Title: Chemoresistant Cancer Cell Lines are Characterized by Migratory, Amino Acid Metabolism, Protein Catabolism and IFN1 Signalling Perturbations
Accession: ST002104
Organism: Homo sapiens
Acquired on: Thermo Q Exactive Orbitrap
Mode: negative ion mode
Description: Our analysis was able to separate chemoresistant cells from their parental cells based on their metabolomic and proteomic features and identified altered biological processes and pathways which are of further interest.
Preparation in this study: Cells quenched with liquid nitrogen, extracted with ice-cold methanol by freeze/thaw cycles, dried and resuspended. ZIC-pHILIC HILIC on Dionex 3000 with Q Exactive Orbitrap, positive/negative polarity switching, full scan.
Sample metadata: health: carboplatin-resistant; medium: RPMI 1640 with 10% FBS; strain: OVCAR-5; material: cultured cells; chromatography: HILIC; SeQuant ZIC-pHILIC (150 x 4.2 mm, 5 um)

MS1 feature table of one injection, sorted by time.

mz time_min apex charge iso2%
247.0391 14.46 4.5e5 - -
267.9611 14.46 4.5e5 - -
269.9580 14.46 3.8e5 - -
517.0857 14.46 3.2e5 - -
351.9431 14.46 3.1e5 - -
247.9761 14.46 3.1e5 - -
140.0328 14.46 2.9e5 - -
175.8279 14.46 2.9e5 - -
127.8971 14.47 2.3e6 - -
154.0619 14.47 1.3e6 - -
116.9723 14.47 1.1e6 - -
352.8618 14.47 1.1e6 - -
403.9658 14.47 7.2e5 - -
351.0431 14.47 5.9e5 - -
635.1405 14.47 5.7e5 - -
183.4909 14.47 5.6e5 - -
202.0328 14.47 5.0e5 - -
128.9721 14.47 4.9e5 - -
429.9816 14.47 4.9e5 - -
220.9182 14.47 4.3e5 - -
134.8511 14.47 4.0e5 - -
613.1577 14.47 3.7e5 - -
184.4892 14.47 3.5e5 - -
373.0247 14.47 3.1e5 - -
134.8819 14.47 2.9e5 - -
253.9141 14.47 2.8e5 - -
395.0083 14.47 2.7e5 - -
439.9426 14.47 2.7e5 - -
330.8801 14.47 2.7e5 - -
407.9990 14.49 1.3e6 - -
176.8253 14.49 9.7e5 - -
237.0143 14.49 8.2e5 - -
123.0612 14.49 6.4e5 - -
405.9628 14.49 5.6e5 1 58
263.1342 14.49 5.5e5 - -
132.8555 14.49 4.4e5 - -
309.0754 14.49 4.3e5 - -
305.0684 14.49 3.8e5 - -
354.8586 14.49 3.3e5 - -
513.9615 14.49 3.3e5 - -
657.1233 14.49 3.2e5 - -
313.1281 14.49 2.8e5 - -
286.8901 14.50 2.0e6 - -
388.0130 14.50 1.6e6 1 -
288.8868 14.50 7.4e5 - -
715.4712 14.50 3.5e5 - -
96.9629 14.50 3.0e5 - -
443.9393 14.50 2.9e5 - -
176.0093 14.52 5.7e5 - -
465.9569 14.52 4.4e5 - -
441.9396 14.52 3.7e5 - -
342.0524 14.52 3.5e5 - -
463.9221 14.52 3.4e5 - -
461.9251 14.52 3.1e5 - -
282.0066 14.52 2.4e5 - -
198.9752 14.52 2.3e5 - -
266.0408 14.53 1.0e6 - -
173.8301 14.53 6.8e5 - -
489.1416 14.53 4.1e5 - -
465.9203 14.53 3.5e5 - -
467.9536 14.53 2.7e5 - -
547.1011 14.53 2.5e5 - -
443.9746 14.55 1.7e6 1 83
387.0197 14.55 5.3e5 - -
490.3054 14.55 4.8e5 - -
214.9956 14.55 4.0e5 - -
458.8258 14.55 3.3e5 - -
633.1254 14.55 2.6e5 - -
241.0187 14.55 2.3e5 - -
157.0363 14.57 1.4e6 - -
503.9305 14.57 6.7e5 - -
98.9733 14.57 6.4e5 - -
176.9932 14.57 5.6e5 - -
261.9988 14.57 4.9e5 - -
501.9335 14.57 4.7e5 - -
224.9155 14.57 3.7e5 - -
511.1233 14.57 3.5e5 - -
180.9434 14.57 3.2e5 - -
447.9690 14.57 3.0e5 - -
239.0116 14.57 2.8e5 - -
184.9601 14.57 2.4e5 - -
421.9924 14.57 2.4e5 - -
122.9849 14.58 6.8e5 - -
392.8542 14.58 4.2e5 - -
412.8171 14.58 3.4e5 - -
169.0463 14.58 2.8e5 - -
350.0221 14.60 8.0e5 - -
328.0413 14.60 7.5e5 - -
212.0204 14.60 3.4e5 - -
372.0043 14.60 3.4e5 - -
420.0802 14.60 2.4e5 - -
180.9516 14.61 9.7e5 - -
152.0115 14.61 5.1e5 - -
410.8200 14.61 5.0e5 - -
253.0093 14.61 4.7e5 - -
156.9248 14.61 4.4e5 - -
304.0145 14.61 3.3e5 - -
134.8446 14.61 2.8e5 - -
446.1039 14.61 2.7e5 - -
193.0132 14.61 2.5e5 - -
261.1372 14.63 1.3e6 - -
154.9280 14.63 1.2e6 - -
275.9936 14.63 1.2e6 - -
302.0173 14.63 9.9e5 - -
323.9994 14.63 7.3e5 - -
355.9339 14.63 6.0e5 - -
405.9365 14.63 3.6e5 - -
509.9046 14.63 2.4e5 - -
287.9758 14.63 2.3e5 - -
240.0170 14.64 6.2e5 - -
280.0094 14.64 6.1e5 - -
299.9726 14.64 5.8e5 - -
345.9811 14.64 5.8e5 - -
254.0120 14.64 3.3e5 - -
238.9024 14.64 3.1e5 - -
145.9987 14.64 3.0e5 - -
478.0394 14.64 2.5e5 - -
297.9755 14.66 8.6e5 - -
403.9397 14.66 4.1e5 - -
260.8841 14.66 3.2e5 - -
461.8979 14.66 2.7e5 - -
325.9959 14.66 2.4e5 - -
357.9310 14.67 7.0e5 - -
346.8456 14.67 5.6e5 - -
134.8482 14.67 5.5e5 - -
132.8510 14.67 4.4e5 - -
463.8946 14.67 3.7e5 - -
132.8811 14.67 3.7e5 - -
470.7759 14.67 3.7e5 - -
366.8084 14.67 3.4e5 - -
337.9680 14.67 3.1e5 - -
475.8462 14.69 3.9e5 - -
468.7786 14.69 3.4e5 - -
96.9802 14.69 3.4e5 - -
522.7190 14.69 2.5e5 - -
578.6796 14.69 2.4e5 - -
359.9287 14.69 2.4e5 - -
195.8106 14.70 2.3e6 - -
162.8388 14.70 1.8e6 - -
160.8417 14.70 1.8e6 - -
199.8046 14.70 1.3e6 - -
413.8925 14.70 5.1e5 - -
415.8898 14.70 4.8e5 - -
395.9043 14.70 4.0e5 - -
175.0245 14.70 3.5e5 - -
337.9468 14.70 3.3e5 - -
417.8866 14.70 3.2e5 - -
455.8835 14.70 2.6e5 - -
586.6929 14.70 2.3e5 - -
300.0485 14.72 1.0e6 - -
333.9520 14.72 9.0e5 - -
434.7206 14.72 4.2e5 - -
144.9693 14.72 2.6e5 - -
526.7367 14.72 2.4e5 - -
167.8364 14.73 2.4e6 - -
171.8312 14.73 1.7e6 - -
393.9074 14.73 7.9e5 - -
404.8037 14.73 5.0e5 - -
474.7128 14.73 4.3e5 - -
471.8516 14.73 3.3e5 - -
460.7658 14.73 3.1e5 - -
367.9969 14.73 2.9e5 - -
528.7344 14.73 2.8e5 - -
118.9560 14.73 2.6e5 - -
180.9341 14.73 2.4e5 - -
335.9493 14.75 9.8e5 - -
391.9088 14.75 7.7e5 - -
277.9905 14.75 7.5e5 - -
520.7214 14.75 3.9e5 - -
482.6691 14.75 2.4e5 - -
451.8663 14.76 5.8e5 - -
96.9759 14.76 5.6e5 - -
473.8484 14.76 5.4e5 - -
462.7630 14.76 3.8e5 - -
416.7543 14.76 3.8e5 - -
132.8872 14.76 3.5e5 - -
453.8622 14.76 3.2e5 - -
598.6450 14.76 2.9e5 - -
171.0661 14.76 2.3e5 - -
532.6711 14.78 4.6e5 - -
548.6408 14.78 3.9e5 - -
534.6694 14.78 3.0e5 - -
386.7146 14.79 5.7e5 - -
502.6318 14.79 4.5e5 - -
562.5881 14.79 3.0e5 - -
388.7118 14.79 2.9e5 - -
214.8945 14.79 2.8e5 - -
358.7956 14.79 2.4e5 - -
134.8544 14.81 1.0e6 - -
134.8565 14.81 8.6e5 - -
134.8832 14.81 6.5e5 - -
132.8571 14.81 6.5e5 - -
96.9630 14.81 5.8e5 - -
132.8849 14.81 5.5e5 - -
230.7659 14.81 5.0e5 - -
444.6735 14.81 4.8e5 - -
115.0398 14.81 3.7e5 - -
500.6347 14.81 2.8e5 - -
232.7635 14.82 8.0e5 - -
542.6252 14.82 3.0e5 - -
